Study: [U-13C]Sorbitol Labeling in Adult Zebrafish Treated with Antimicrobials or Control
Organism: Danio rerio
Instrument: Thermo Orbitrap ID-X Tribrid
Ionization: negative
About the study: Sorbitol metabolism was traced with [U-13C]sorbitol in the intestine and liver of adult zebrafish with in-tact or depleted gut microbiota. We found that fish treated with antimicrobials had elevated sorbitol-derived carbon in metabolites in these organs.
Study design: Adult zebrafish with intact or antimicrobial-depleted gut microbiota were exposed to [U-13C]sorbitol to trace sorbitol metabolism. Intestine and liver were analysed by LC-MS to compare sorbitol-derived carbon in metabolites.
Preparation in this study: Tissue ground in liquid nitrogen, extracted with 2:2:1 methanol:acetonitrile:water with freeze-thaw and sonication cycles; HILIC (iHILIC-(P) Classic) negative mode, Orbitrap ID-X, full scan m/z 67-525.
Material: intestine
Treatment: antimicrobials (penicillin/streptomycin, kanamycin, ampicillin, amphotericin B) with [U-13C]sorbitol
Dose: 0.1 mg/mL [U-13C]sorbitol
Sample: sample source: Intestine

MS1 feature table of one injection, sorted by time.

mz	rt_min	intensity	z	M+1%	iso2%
225.926	4.35	5.2e3	-	-	-
334.133	4.36	1.7e4	1	16	-
143.991	4.36	1.2e4	-	-	-
161.913	4.36	8.0e3	-	-	-
237.008	4.36	6.7e3	-	-	-
457.169	4.36	4.0e3	-	-	-
124.984	4.37	3.8e4	-	-	-
231.943	4.38	7.9e3	-	-	-
200.052	4.38	6.9e3	-	-	-
112.987	4.38	5.5e3	-	-	-
151.043	4.39	5.4e3	-	-	-
273.076	4.39	4.6e3	-	-	-
132.012	4.41	1.7e4	-	-	-
318.167	4.41	8.5e3	-	-	-
117.020	4.41	6.2e3	-	-	-
449.185	4.41	5.3e3	-	-	-
226.083	4.43	4.1e3	1	26	-
254.023	4.44	7.3e3	-	-	-
389.092	4.45	2.3e4	1	17	6
284.026	4.47	6.6e3	1	17	-
254.024	4.48	6.4e3	-	-	-
99.009	4.50	3.7e4	-	-	-
117.019	4.50	2.5e4	1	3	4
149.045	4.50	1.1e4	-	-	-
221.030	4.51	6.9e4	1	3	1
253.031	4.51	1.5e4	-	-	-
187.108	4.51	6.8e3	-	-	-
254.008	4.51	4.5e3	-	-	-
99.009	4.54	4.5e4	-	-	-
149.045	4.55	1.0e4	-	-	-
141.020	4.55	7.6e3	-	-	-
143.035	4.55	5.0e3	-	-	-
417.159	4.55	4.4e3	-	-	-
147.030	4.56	5.0e3	-	-	-
295.067	4.56	5.0e3	-	-	-
130.051	4.57	2.5e4	-	-	-
185.043	4.57	4.9e3	-	-	-
166.018	4.58	1.5e5	-	-	-
217.119	4.58	3.3e4	1	7	-
177.096	4.58	7.7e3	-	-	-
231.549	4.61	1.3e4	2	24	-
281.099	4.62	1.9e4	-	-	-
231.550	4.62	9.4e3	2	34	-
464.106	4.62	4.9e3	-	-	-
189.070	4.62	4.2e3	-	-	-
214.022	4.63	1.2e4	-	-	-
114.936	4.63	7.2e3	-	-	-
88.040	4.64	1.2e4	-	-	-
322.133	4.64	7.0e3	-	-	-
152.048	4.64	4.1e3	-	-	-
143.035	4.65	4.6e4	-	-	-
190.035	4.66	8.3e3	-	-	-
235.046	4.66	8.2e3	-	-	-
185.009	4.66	4.6e3	-	-	-
101.061	4.66	4.1e3	-	-	-
226.997	4.67	8.7e4	-	-	-
263.023	4.67	7.9e4	1	3	4
123.902	4.67	2.3e4	-	-	-
147.030	4.67	9.2e3	-	-	-
187.024	4.67	7.5e3	-	-	-
157.098	4.67	6.0e3	-	-	-
228.044	4.67	5.2e3	-	-	-
179.067	4.67	4.9e3	-	-	-
191.019	4.67	4.4e3	-	-	-
226.012	4.67	4.2e3	-	-	-
176.095	4.68	9.0e3	-	-	-
125.900	4.68	7.8e3	-	-	-
152.048	4.68	6.8e3	-	-	-
102.056	4.69	3.7e4	-	-	-
119.037	4.69	1.2e4	-	-	-
121.029	4.70	1.2e4	1	6	-
99.045	4.70	1.1e4	-	-	-
94.981	4.70	6.8e3	-	-	-
264.026	4.70	4.1e3	-	-	-
165.020	4.71	9.8e4	1	4	-
99.009	4.71	5.9e4	-	-	-
228.993	4.71	1.4e4	-	-	-
114.937	4.71	4.3e3	-	-	-
143.035	4.72	1.2e5	1	3	-
111.009	4.73	2.2e4	-	-	-
210.044	4.73	1.1e4	-	-	-
244.130	4.73	5.7e3	1	10	-
73.030	4.74	2.0e4	-	-	-
173.009	4.74	1.4e4	1	7	-
208.985	4.74	6.4e3	-	-	-
117.056	4.74	4.3e3	-	-	-
142.998	4.75	6.9e3	-	-	-
99.009	4.76	5.3e4	-	-	-
121.030	4.76	5.2e3	-	-	-
280.067	4.76	4.3e3	-	-	-
147.066	4.77	9.3e3	-	-	-
263.041	4.77	7.0e3	1	18	-
210.046	4.77	4.5e3	-	-	-
384.153	4.78	2.5e4	1	15	-
267.064	4.78	1.2e4	-	-	-
111.009	4.78	4.7e3	-	-	-
267.083	4.79	2.0e4	-	-	-
206.103	4.79	5.6e3	-	-	-
349.077	4.79	5.2e3	1	18	-
281.051	4.80	2.1e4	1	11	-
269.080	4.80	1.6e4	-	-	-
250.078	4.80	6.2e3	-	-	-
267.067	4.81	1.1e4	-	-	-
129.020	4.81	6.1e3	-	-	-
268.071	4.82	1.4e4	-	-	-
236.007	4.82	8.2e3	-	-	-
535.155	4.83	1.8e4	1	21	-
135.031	4.83	1.3e4	1	9	-
182.990	4.83	1.2e4	-	-	-
179.056	4.83	1.1e4	-	-	-
303.050	4.83	9.8e3	1	10	25
263.025	4.83	4.6e3	-	-	-
270.083	4.83	4.3e3	-	-	-
357.106	4.84	6.2e4	1	10	-
87.009	4.84	1.6e4	-	-	-
268.074	4.84	1.2e4	-	-	-
330.069	4.84	9.5e3	1	12	-
165.021	4.84	8.0e3	-	-	-
171.029	4.84	7.1e3	-	-	-
196.028	4.84	6.6e3	-	-	-
250.075	4.85	1.0e4	1	14	-
143.036	4.85	7.9e3	-	-	-
498.359	4.85	7.3e3	-	-	-
89.020	4.85	6.8e3	-	-	-
89.051	4.85	6.1e3	-	-	-
88.989	4.85	4.5e3	-	-	-
89.030	4.86	7.0e3	-	-	-
89.017	4.86	5.9e3	-	-	-
158.118	4.86	5.4e3	-	-	-
201.040	4.86	5.3e3	-	-	-
179.058	4.87	7.7e3	-	-	-
141.017	4.88	1.7e5	-	-	-
92.035	4.88	1.4e5	-	-	-
196.030	4.88	4.1e3	-	-	-
186.045	4.89	1.3e4	1	5	24
171.027	4.90	1.3e4	-	-	-
201.038	4.91	1.2e4	1	14	-
273.020	4.91	4.3e3	-	-	-
187.043	4.93	1.1e5	1	3	-
186.047	4.93	5.8e3	1	11	56
210.088	4.94	4.9e3	-	-	-
131.092	4.95	5.7e3	-	-	-
89.028	4.96	1.1e4	-	-	-
147.045	4.96	5.6e3	-	-	-
88.998	4.96	4.4e3	-	-	-
88.998	4.97	4.1e3	-	-	-
160.063	4.99	8.1e3	-	-	-
203.022	5.00	4.1e3	-	-	-
164.075	5.01	3.7e4	-	-	-
164.074	5.01	2.1e4	-	-	-
258.146	5.01	6.6e3	1	16	-
288.156	5.01	5.2e3	-	-	-
145.015	5.02	1.3e5	1	2	-
305.009	5.02	5.8e4	1	4	3
127.004	5.02	3.8e4	-	-	-
304.122	5.02	4.1e3	-	-	-
258.148	5.03	4.4e3	1	23	-
99.009	5.03	5.1e3	-	-	-
127.004	5.04	5.0e4	-	-	-
147.066	5.04	2.4e4	-	-	-
203.019	5.04	7.8e3	-	-	-
228.995	5.04	5.3e3	-	-	-
145.015	5.05	1.5e5	1	2	-
177.041	5.05	7.0e4	1	4	-
226.075	5.05	7.0e3	-	-	-
147.067	5.06	8.3e3	-	-	-
99.009	5.06	7.5e3	-	-	-
293.178	5.06	5.0e3	-	-	-
146.967	5.07	8.2e3	-	-	-
160.062	5.09	1.3e5	1	2	-
147.045	5.09	5.6e4	1	5	-
164.076	5.09	2.1e4	1	12	14
212.090	5.09	1.1e4	-	-	-
256.062	5.09	6.0e3	-	-	-
226.077	5.10	4.8e3	-	-	-
260.059	5.10	4.8e3	-	-	-
221.093	5.10	4.7e3	-	-	-
246.075	5.11	5.3e3	-	-	-
212.092	5.12	5.3e3	1	23	-
332.118	5.13	1.3e4	1	15	5
187.025	5.13	5.5e3	-	-	-
130.091	5.14	5.1e4	1	8	17
146.966	5.16	4.0e4	-	-	-
284.084	5.18	5.2e3	-	-	-
151.040	5.20	1.6e4	1	9	-
99.009	5.20	6.1e3	-	-	-
304.151	5.21	7.1e3	1	11	-
134.895	5.22	5.3e3	-	-	-
345.178	5.22	4.9e3	1	22	-
94.981	5.23	1.7e4	-	-	-
328.046	5.23	1.0e4	1	15	-
112.052	5.23	4.5e3	-	-	-
163.025	5.23	4.1e3	-	-	-
391.065	5.24	5.2e3	-	-	-
217.003	5.25	2.1e4	1	7	-
125.900	5.25	1.2e4	-	-	-
78.959	5.26	8.4e3	-	-	-
125.001	5.26	4.4e3	-	-	-
399.083	5.27	5.0e3	-	-	-
420.129	5.29	2.6e4	1	14	-
